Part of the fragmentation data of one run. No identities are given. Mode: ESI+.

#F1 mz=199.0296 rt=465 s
<mass>78.9973 97.0078 106.9921 125.0027 130.0081 148.0188 158.0032 176.0137</mass>
<RelativeIntensity>3 18 40 100 2 4 46 32</RelativeIntensity>

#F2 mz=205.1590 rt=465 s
<mass>81.0702 95.0493 95.0858 105.0701 107.0858 109.0651 109.1013 119.0858 121.1015 123.0807 123.1171 131.0858 135.0808 145.1014 147.1172 149.0966 159.1174 161.1329 163.1121 163.1487 187.1486 205.1592</mass>
<RelativeIntensity>62 100 24 35 26 54 48 29 17 27 80 16 27 45 81 26 20 27 13 19 33 91</RelativeIntensity>

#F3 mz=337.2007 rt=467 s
<mass>97.0286 107.0859 109.0651 121.1011 123.0806 129.0547 133.1013 145.1018 151.0757 161.0967 169.0870 171.1172 175.1118 189.1276 207.1383 217.1232 235.1334 273.1844 279.1575 305.1735 319.1900 337.2004</mass>
<RelativeIntensity>16 2 6 3 7 2 2 2 27 5 3 3 4 7 9 5 56 8 2 10 7 100</RelativeIntensity>

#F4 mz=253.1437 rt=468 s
<mass>95.0857 99.0442 107.0857 109.0650 109.1013 119.0858 121.1013 123.0806 133.1014 135.0806 147.1171 149.0965 157.1015 159.0808 175.1121 177.0914 189.1276 193.1227 195.1018 217.1229 235.1333 253.1436</mass>
<RelativeIntensity>7 17 20 6 6 6 6 30 23 27 21 7 7 8 49 30 8 33 23 66 100 22</RelativeIntensity>

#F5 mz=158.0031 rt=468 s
<mass>78.9973 97.0078 106.9921 120.0238 125.0027 130.0080 148.0187 158.0031</mass>
<RelativeIntensity>7 44 38 2 100 2 4 2</RelativeIntensity>

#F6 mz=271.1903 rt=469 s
<mass>83.0857 95.0857 97.0650 107.0857 109.1014 115.0756 119.0857 121.1013 133.1014 135.0807 149.1328 159.1171 165.1640 175.1485 177.1277 189.1641 193.1592 207.1747 217.1593 225.1853 235.1698 253.1802</mass>
<RelativeIntensity>12 16 9 18 74 20 19 11 9 10 100 10 10 9 8 32 10 10 29 9 15 16</RelativeIntensity>

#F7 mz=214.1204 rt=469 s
<mass>90.9035 95.0857 122.0195 131.9299 132.0038 148.0462 149.9408 150.0146 159.8652 159.9961 167.9517 172.9570 188.9731 190.9687 191.0243 196.9435 208.9800 214.1213</mass>
<RelativeIntensity>6 5 17 27 7 3 100 57 3 3 10 6 7 5 4 3 29 20</RelativeIntensity>

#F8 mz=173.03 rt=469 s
<mass>97.0078 99.0034 104.0086 122.0194 132.0037 145.0355 149.9406 150.0144 173.0303</mass>
<RelativeIntensity>3 11 2 64 19 2 1 100 4</RelativeIntensity>

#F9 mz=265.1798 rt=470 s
<mass>81.0702 93.0701 95.0859 105.0700 107.0857 119.0859 121.1013 131.0857 133.1014 135.0806 145.1015 147.1169 159.1176 173.0965 187.1485 189.1273 205.1592 215.1437 233.1545 247.1334 247.1693 265.1801</mass>
<RelativeIntensity>8 6 8 13 13 12 7 21 18 6 29 8 7 8 61 6 35 15 10 5 9 100</RelativeIntensity>

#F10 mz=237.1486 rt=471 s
<mass>93.0702 95.0855 105.0702 107.0858 109.1013 119.0857 121.1012 123.0807 131.0859 133.1013 135.1171 137.0963 145.1014 159.1172 161.0963 173.1328 177.1278 179.1069 191.1434 201.1276 219.1385 237.1482</mass>
<RelativeIntensity>7 7 7 10 8 12 11 6 14 19 6 7 15 10 6 60 12 15 17 6 100 39</RelativeIntensity>

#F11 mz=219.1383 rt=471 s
<mass>91.0544 93.0702 105.0700 119.0858 131.0858 133.1015 135.0803 145.1014 159.0808 159.1169 161.0967 163.0753 173.0963 173.1326 175.1492 177.0918 177.1280 191.1076 201.0906 201.1280 201.1636 219.1383</mass>
<RelativeIntensity>9 7 25 34 31 20 17 33 42 57 9 8 21 59 11 11 41 11 21 32 8 100</RelativeIntensity>

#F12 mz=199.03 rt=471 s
<mass>78.9973 97.0078 106.9921 125.0028 130.0081 148.0189 158.0033 176.0138</mass>
<RelativeIntensity>3 19 40 100 2 4 44 31</RelativeIntensity>

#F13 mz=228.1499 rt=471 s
<mass>128.9510 129.0700 146.9615 163.9403 167.0859 181.9510 184.1124 202.1232 211.1232 228.1500</mass>
<RelativeIntensity>1 11 1 2 1 2 34 1 4 100</RelativeIntensity>

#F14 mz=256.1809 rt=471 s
<mass>95.0858 121.1010 123.0810 123.9367 130.0737 133.1012 209.9939 221.1541 232.9289 256.1807</mass>
<RelativeIntensity>11 9 8 9 10 11 13 18 17 100</RelativeIntensity>

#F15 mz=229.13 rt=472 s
<mass>129.0701 130.0733 167.0856 184.1125 185.1158 202.1230 211.1239 229.1336</mass>
<RelativeIntensity>76 2 5 100 5 6 8 18</RelativeIntensity>

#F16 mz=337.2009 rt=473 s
<mass>81.0702 97.0285 107.0854 119.0857 123.0807 129.0546 133.1017 151.0758 169.0863 175.1118 179.0698 179.1068 189.1278 207.1382 217.1229 235.1332 279.1566 301.1786 305.1739 319.1545 319.1899 337.2002</mass>
<RelativeIntensity>2 19 4 2 7 4 2 23 2 6 2 2 9 13 4 62 6 2 8 2 6 100</RelativeIntensity>

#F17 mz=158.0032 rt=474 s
<mass>78.9973 97.0078 106.9921 120.0238 125.0027 130.0080 148.0187 158.0033</mass>
<RelativeIntensity>7 44 37 2 100 2 4 2</RelativeIntensity>

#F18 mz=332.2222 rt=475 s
<mass>85.0651 97.0654 123.0809 126.0920 230.1545 234.1166 248.1649 270.0281 291.1563 332.2226</mass>
<RelativeIntensity>90 3 6 4 6 3 52 3 5 100</RelativeIntensity>

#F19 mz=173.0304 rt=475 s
<mass>97.0078 99.0034 104.0087 122.0194 132.0038 145.0355 149.9407 150.0145 173.0304</mass>
<RelativeIntensity>3 11 1 63 19 2 1 100 4</RelativeIntensity>

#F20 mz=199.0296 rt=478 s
<mass>78.9973 97.0078 106.9921 125.0027 130.0080 148.0188 158.0032 176.0137</mass>
<RelativeIntensity>3 18 38 100 2 4 46 30</RelativeIntensity>

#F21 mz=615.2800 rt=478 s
<mass>106.9275 136.9303 214.1595 229.1826 274.2812 363.2823 473.3531 491.3641 491.4376 527.0468 571.2912 602.7559 615.2798</mass>
<RelativeIntensity>1 2 44 14 2 2 2 89 3 2 100 2 84</RelativeIntensity>

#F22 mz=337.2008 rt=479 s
<mass>81.0702 95.0858 97.0284 97.0649 99.0439 109.0651 119.0858 123.0805 137.0967 149.0967 151.0757 161.0969 175.1121 189.1276 207.1382 235.1331 273.1840 301.1427 305.1380 319.1546 319.1913 337.2002</mass>
<RelativeIntensity>3 4 14 7 3 4 8 16 7 7 21 3 3 11 12 52 4 3 3 4 7 100</RelativeIntensity>

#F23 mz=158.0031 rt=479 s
<mass>78.9973 88.0759 97.0078 106.9921 120.0238 125.0027 130.0080 148.0187 158.0032</mass>
<RelativeIntensity>7 2 45 37 2 100 2 4 2</RelativeIntensity>

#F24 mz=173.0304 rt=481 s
<mass>97.0078 99.0034 104.0086 122.0194 132.0038 145.0355 149.9407 150.0144 173.0304</mass>
<RelativeIntensity>3 11 2 64 20 2 1 100 4</RelativeIntensity>

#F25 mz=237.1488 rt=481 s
<mass>81.0702 107.0856 109.0650 109.1015 111.0443 121.1015 123.0444 123.0807 133.1013 137.0598 137.0966 149.0962 159.1177 163.0761 173.1333 177.0917 177.1277 179.1071 191.1436 195.1390 219.1386 237.1489</mass>
<RelativeIntensity>6 13 6 59 38 11 9 6 10 10 7 7 8 10 10 7 24 12 23 6 70 100</RelativeIntensity>

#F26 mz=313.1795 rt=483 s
<mass>95.0857 107.0858 109.1014 123.0807 131.0854 143.0859 145.0652 145.1018 149.0963 157.1015 159.0809 169.1016 171.1175 183.1173 185.0965 197.0963 197.1329 211.1124 239.1798 252.1512 267.1746 313.1798</mass>
<RelativeIntensity>2 2 1 1 2 1 3 1 2 6 69 2 1 1 21 2 1 3 1 5 9 100</RelativeIntensity>

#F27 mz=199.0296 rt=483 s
<mass>78.9973 97.0078 106.9921 125.0027 130.0081 148.0188 158.0032 158.1544 176.0137</mass>
<RelativeIntensity>3 18 39 100 2 4 47 5 31</RelativeIntensity>

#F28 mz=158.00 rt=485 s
<mass>78.9973 97.0077 102.0914 106.9920 116.1070 120.0237 125.0026 130.0080 148.0187 158.0032</mass>
<RelativeIntensity>7 43 52 39 1 2 100 2 4 2</RelativeIntensity>

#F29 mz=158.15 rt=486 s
<mass>78.9973 97.0078 102.0915 106.9921 116.1070 120.0237 125.0027 130.0080 148.0187</mass>
<RelativeIntensity>7 46 39 38 1 2 100 2 4</RelativeIntensity>

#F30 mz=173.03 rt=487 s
<mass>97.0077 99.0034 104.0086 122.0194 132.0037 145.0355 149.9406 150.0144 173.0304</mass>
<RelativeIntensity>3 11 2 64 20 2 1 100 4</RelativeIntensity>

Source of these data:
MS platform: Q-Exactive
Extract: unfiltered
Material: culture dissolved organic matter
Run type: medium control
Project: Pseudonitzschia Metabolomes
